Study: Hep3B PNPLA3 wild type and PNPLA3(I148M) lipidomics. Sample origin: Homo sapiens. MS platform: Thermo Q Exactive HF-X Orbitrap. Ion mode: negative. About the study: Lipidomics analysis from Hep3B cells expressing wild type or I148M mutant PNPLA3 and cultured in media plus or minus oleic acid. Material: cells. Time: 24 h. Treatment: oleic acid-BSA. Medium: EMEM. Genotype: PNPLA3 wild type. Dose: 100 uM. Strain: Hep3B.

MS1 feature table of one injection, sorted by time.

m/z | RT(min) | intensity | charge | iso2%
228.9634 | 19.96 | 4.1e4 | - | -
954.8499 | 19.96 | 4.1e4 | - | -
280.9666 | 19.96 | 4.1e4 | - | -
269.2122 | 19.96 | 3.6e4 | - | -
1613.9824 | 19.97 | 5.0e4 | 1 | -
371.0446 | 19.97 | 3.8e4 | - | -
1479.0116 | 19.99 | 2.5e5 | 1 | 53
485.4198 | 19.99 | 1.0e5 | - | -
248.9406 | 19.99 | 9.3e4 | - | -
1460.0392 | 19.99 | 7.8e4 | - | -
1545.9943 | 19.99 | 7.4e4 | 1 | -
645.1505 | 19.99 | 4.4e4 | - | -
302.8317 | 19.99 | 3.6e4 | - | -
407.1688 | 20.00 | 9.6e4 | - | -
621.6194 | 20.02 | 1.4e5 | - | -
667.6237 | 20.02 | 8.2e4 | 1 | -
285.0317 | 20.02 | 5.7e4 | - | -
308.9160 | 20.02 | 5.0e4 | - | -
610.5617 | 20.02 | 4.1e4 | - | -
723.6863 | 20.02 | 3.9e4 | - | -
1484.0485 | 20.02 | 3.7e4 | - | -
274.9766 | 20.03 | 1.5e5 | - | -
588.8978 | 20.03 | 1.2e5 | - | -
436.9492 | 20.03 | 6.6e4 | - | -
522.9147 | 20.03 | 5.6e4 | - | -
443.0620 | 20.03 | 4.6e4 | - | -
1007.8972 | 20.03 | 4.1e4 | - | -
462.3226 | 20.03 | 3.6e4 | - | -
813.5982 | 20.05 | 2.0e5 | - | -
797.6034 | 20.05 | 9.3e4 | 1 | -
582.8808 | 20.05 | 7.1e4 | - | -
236.1053 | 20.05 | 6.7e4 | - | -
793.6299 | 20.05 | 6.6e4 | 1 | -
426.4035 | 20.05 | 5.3e4 | - | -
578.8691 | 20.05 | 4.9e4 | - | -
556.8812 | 20.05 | 4.8e4 | - | -
557.5035 | 20.05 | 3.5e4 | - | -
536.8839 | 20.06 | 1.3e5 | - | -
635.6350 | 20.06 | 1.0e5 | - | -
656.8855 | 20.06 | 7.9e4 | - | -
510.8817 | 20.06 | 5.3e4 | - | -
606.9473 | 20.06 | 4.6e4 | - | -
624.8681 | 20.06 | 4.1e4 | - | -
637.5903 | 20.06 | 3.6e4 | - | -
385.9388 | 20.08 | 2.1e5 | - | -
504.9365 | 20.08 | 2.1e5 | - | -
249.0355 | 20.08 | 1.7e5 | - | -
1483.0438 | 20.08 | 7.4e4 | - | -
453.9262 | 20.08 | 5.2e4 | - | -
392.9560 | 20.08 | 4.2e4 | - | -
273.9804 | 20.08 | 4.2e4 | - | -
757.6467 | 20.08 | 3.7e4 | - | -
356.1440 | 20.09 | 5.6e4 | - | -
294.9821 | 20.09 | 4.0e4 | - | -
396.9675 | 20.09 | 3.9e4 | - | -
213.1127 | 20.09 | 3.8e4 | - | -
249.0307 | 20.11 | 2.3e5 | - | -
248.9482 | 20.11 | 2.0e5 | - | -
248.9751 | 20.11 | 1.9e5 | - | -
942.8500 | 20.11 | 1.4e5 | 1 | -
607.6038 | 20.11 | 1.3e5 | 1 | -
248.9798 | 20.11 | 1.1e5 | - | -
348.9540 | 20.11 | 1.0e5 | - | -
357.0112 | 20.11 | 6.3e4 | - | -
531.4086 | 20.11 | 4.5e4 | - | -
248.8897 | 20.12 | 2.3e5 | - | -
249.0285 | 20.12 | 1.5e5 | - | -
248.9360 | 20.12 | 8.7e4 | - | -
248.9888 | 20.12 | 6.0e4 | - | -
387.1024 | 20.12 | 4.8e4 | - | -
247.8124 | 20.12 | 4.4e4 | - | -
224.9988 | 20.14 | 4.4e4 | - | -
1445.0294 | 20.14 | 3.7e4 | - | -
977.7824 | 20.15 | 2.9e5 | 1 | 26
925.7511 | 20.15 | 1.9e5 | 1 | -
359.0707 | 20.15 | 8.0e4 | - | -
330.9936 | 20.15 | 6.0e4 | - | -
311.2230 | 20.15 | 3.9e4 | - | -
402.8848 | 20.15 | 3.8e4 | - | -
210.9986 | 20.15 | 3.7e4 | - | -
211.0972 | 20.18 | 6.5e4 | - | -
215.1285 | 20.18 | 4.3e4 | - | -
226.9656 | 20.20 | 2.6e5 | - | -
891.7217 | 20.21 | 5.5e4 | 1 | 54
849.7190 | 20.23 | 1.7e5 | 1 | -
215.0045 | 20.23 | 7.6e4 | - | -
257.0518 | 20.23 | 4.1e4 | - | -
261.0102 | 20.23 | 3.9e4 | - | -
225.0073 | 20.24 | 1.1e5 | - | -
242.1760 | 20.24 | 6.0e4 | - | -
217.0002 | 20.24 | 4.2e4 | - | -
218.9960 | 20.24 | 4.1e4 | - | -
227.9666 | 20.24 | 3.7e4 | - | -
1003.7975 | 20.26 | 2.1e5 | 1 | 30
285.9087 | 20.26 | 3.7e4 | - | -
977.7820 | 20.27 | 2.4e5 | 1 | 22
404.9291 | 20.27 | 1.1e5 | - | -
917.7377 | 20.27 | 4.4e4 | - | -
299.0262 | 20.27 | 3.6e4 | - | -
362.9411 | 20.29 | 1.4e5 | - | -
268.9544 | 20.29 | 4.2e4 | - | -
239.0923 | 20.30 | 8.6e4 | - | -
429.1507 | 20.30 | 6.1e4 | - | -
248.8920 | 20.32 | 1.1e5 | - | -
249.0321 | 20.33 | 2.3e5 | - | -
430.0691 | 20.33 | 1.0e5 | - | -
214.4686 | 20.33 | 8.6e4 | - | -
1485.0596 | 20.33 | 5.1e4 | - | -
1460.0481 | 20.33 | 4.3e4 | - | -
230.9860 | 20.33 | 3.6e4 | - | -
711.6880 | 20.33 | 3.6e4 | - | -
367.9066 | 20.35 | 1.1e5 | - | -
435.8940 | 20.35 | 5.3e4 | - | -
569.5146 | 20.35 | 4.8e4 | - | -
597.5461 | 20.35 | 4.2e4 | - | -
733.7453 | 20.35 | 3.6e4 | - | -
334.9973 | 20.37 | 1.7e5 | - | -
953.7809 | 20.37 | 1.2e5 | 1 | -
956.8647 | 20.37 | 7.9e4 | 1 | -
248.9881 | 20.37 | 6.2e4 | - | -
357.0113 | 20.37 | 6.1e4 | - | -
486.9967 | 20.37 | 5.8e4 | - | -
315.2539 | 20.37 | 4.8e4 | - | -
727.6487 | 20.37 | 4.7e4 | - | -
326.9046 | 20.37 | 3.8e4 | - | -
248.8881 | 20.38 | 2.4e5 | - | -
248.9482 | 20.38 | 2.1e5 | - | -
248.9750 | 20.38 | 1.9e5 | - | -
204.9700 | 20.38 | 1.9e5 | - | -
248.9797 | 20.38 | 1.1e5 | - | -
348.9539 | 20.38 | 1.0e5 | - | -
514.8929 | 20.38 | 9.7e4 | - | -
317.9512 | 20.38 | 7.7e4 | - | -
248.9275 | 20.38 | 7.2e4 | - | -
538.9596 | 20.38 | 7.2e4 | - | -
1484.0547 | 20.38 | 5.4e4 | - | -
394.8920 | 20.38 | 5.1e4 | - | -
522.9145 | 20.38 | 4.4e4 | - | -
249.9713 | 20.38 | 4.0e4 | - | -
446.9057 | 20.39 | 1.9e5 | - | -
306.9190 | 20.39 | 1.7e5 | - | -
248.9405 | 20.39 | 1.2e5 | - | -
248.9844 | 20.39 | 9.5e4 | - | -
1459.0438 | 20.39 | 9.4e4 | - | -
710.6497 | 20.39 | 5.8e4 | - | -
387.1024 | 20.39 | 4.9e4 | - | -
736.5852 | 20.39 | 4.0e4 | - | -
930.8497 | 20.39 | 3.7e4 | - | -
510.8805 | 20.39 | 3.6e4 | - | -
367.9606 | 20.41 | 3.6e4 | - | -
250.1165 | 20.41 | 3.6e4 | - | -
249.0358 | 20.42 | 1.7e5 | - | -
332.9219 | 20.42 | 1.5e5 | - | -
250.1088 | 20.42 | 1.4e5 | - | -
247.8194 | 20.42 | 1.3e5 | - | -
407.1686 | 20.42 | 6.6e4 | - | -
664.6702 | 20.42 | 4.3e4 | - | -
462.8799 | 20.42 | 3.9e4 | - | -
436.8765 | 20.42 | 3.9e4 | - | -
915.7660 | 20.44 | 1.2e5 | 1 | -
303.9137 | 20.44 | 5.7e4 | - | -
430.9287 | 20.44 | 5.2e4 | - | -
1433.0271 | 20.44 | 5.2e4 | - | -
248.7130 | 20.44 | 5.0e4 | - | -
291.0335 | 20.44 | 4.2e4 | - | -
232.9142 | 20.44 | 3.7e4 | - | -
1003.7977 | 20.45 | 9.4e4 | 1 | -
889.7501 | 20.45 | 7.1e4 | 1 | -
214.4727 | 20.45 | 5.5e4 | - | -
371.0448 | 20.45 | 4.5e4 | - | -
979.7971 | 20.47 | 1.9e5 | 1 | -
220.8772 | 20.48 | 1.1e5 | - | -
359.0707 | 20.48 | 8.0e4 | - | -
977.7800 | 20.48 | 5.6e4 | - | -
356.1439 | 20.48 | 4.3e4 | - | -
267.0100 | 20.50 | 1.5e5 | - | -
978.7840 | 20.50 | 6.3e4 | - | -
265.1477 | 20.50 | 3.6e4 | - | -
378.9184 | 20.51 | 3.4e5 | - | -
663.6663 | 20.51 | 7.9e4 | - | -
667.6237 | 20.51 | 7.1e4 | 1 | -
559.4398 | 20.51 | 5.7e4 | - | -
240.9285 | 20.51 | 4.2e4 | - | -
714.6237 | 20.51 | 4.0e4 | - | -
555.4985 | 20.53 | 2.4e5 | - | -
274.9765 | 20.53 | 1.4e5 | - | -
528.4700 | 20.53 | 1.2e5 | - | -
500.4385 | 20.53 | 9.5e4 | - | -
639.5930 | 20.53 | 9.3e4 | - | -
622.6228 | 20.53 | 8.5e4 | - | -
367.9605 | 20.53 | 5.0e4 | - | -
231.9852 | 20.53 | 4.8e4 | - | -
298.9573 | 20.53 | 4.6e4 | - | -
207.1023 | 20.53 | 3.8e4 | - | -
553.5023 | 20.53 | 3.7e4 | - | -
328.9036 | 20.53 | 3.7e4 | - | -
285.2070 | 20.53 | 3.7e4 | - | -
583.5304 | 20.54 | 1.7e5 | 1 | -
731.6225 | 20.54 | 1.0e5 | - | -
333.9380 | 20.54 | 6.6e4 | - | -
